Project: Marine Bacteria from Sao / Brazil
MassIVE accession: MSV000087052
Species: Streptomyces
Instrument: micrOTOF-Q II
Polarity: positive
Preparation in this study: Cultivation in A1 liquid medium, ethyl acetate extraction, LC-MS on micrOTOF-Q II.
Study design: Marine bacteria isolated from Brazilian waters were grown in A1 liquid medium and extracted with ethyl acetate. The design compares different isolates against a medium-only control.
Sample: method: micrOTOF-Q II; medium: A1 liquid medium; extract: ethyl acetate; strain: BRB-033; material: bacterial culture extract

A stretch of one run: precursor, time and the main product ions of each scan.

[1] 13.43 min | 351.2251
349.228|100, 297.214|93, 296.200|30, 313.221|29, 105.064|28, 295.194|27, 91.049|26, 295.267|21, 279.218|19, 305.122|19

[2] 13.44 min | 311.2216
105.068|100, 275.190|89, 115.060|72, 93.066|71, 273.191|66, 277.203|66, 276.202|61, 91.054|61, 97.016|55, 148.093|54

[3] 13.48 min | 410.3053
410.305|100, 150.127|5, 112.112|4, 339.224|4, 355.235|3, 408.283|3, 393.185|3, 281.222|3, 293.090|3, 394.324|3

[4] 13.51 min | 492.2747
492.277|100, 394.305|63, 396.318|15, 364.260|15, 412.320|14, 395.317|11, 456.310|10, 98.089|8, 277.199|7, 379.288|7

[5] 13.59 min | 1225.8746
817.582|100, 355.263|91, 373.274|77, 818.585|57, 356.264|25, 374.276|21, 819.585|17, 391.283|11, 799.571|5, 357.269|4

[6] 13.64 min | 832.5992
424.305|100, 425.308|81, 429.261|73, 426.312|34, 353.245|31, 371.256|30, 372.260|22, 430.266|19, 355.260|17, 373.266|17

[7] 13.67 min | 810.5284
367.226|100, 368.229|79, 371.256|35, 403.248|31, 404.249|25, 369.232|21, 353.247|19, 389.269|15, 405.252|9, 349.215|7

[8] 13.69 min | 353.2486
335.235|100, 351.223|67, 271.171|38, 295.198|24, 336.242|20, 311.190|19, 119.084|18, 294.160|17, 337.252|14, 317.218|14

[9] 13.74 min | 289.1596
124.997|100, 107.087|49, 109.087|47, 111.038|35, 113.039|34, 117.070|33, 141.075|31, 135.081|31, 121.125|29, 91.049|28

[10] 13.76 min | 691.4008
367.225|100, 368.224|33, 289.156|27, 285.089|10, 403.239|8, 349.223|8, 369.229|7, 385.238|5, 401.156|4, 291.145|4

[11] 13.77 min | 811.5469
367.226|100, 368.228|57, 403.248|29, 404.251|22, 373.276|15, 389.266|14, 407.276|12, 371.255|11, 369.227|10, 353.246|9

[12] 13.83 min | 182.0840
110.054|100, 140.065|85, 96.037|83, 136.074|78, 98.062|59, 164.066|56, 109.046|50, 95.048|49, 97.039|47, 106.058|44
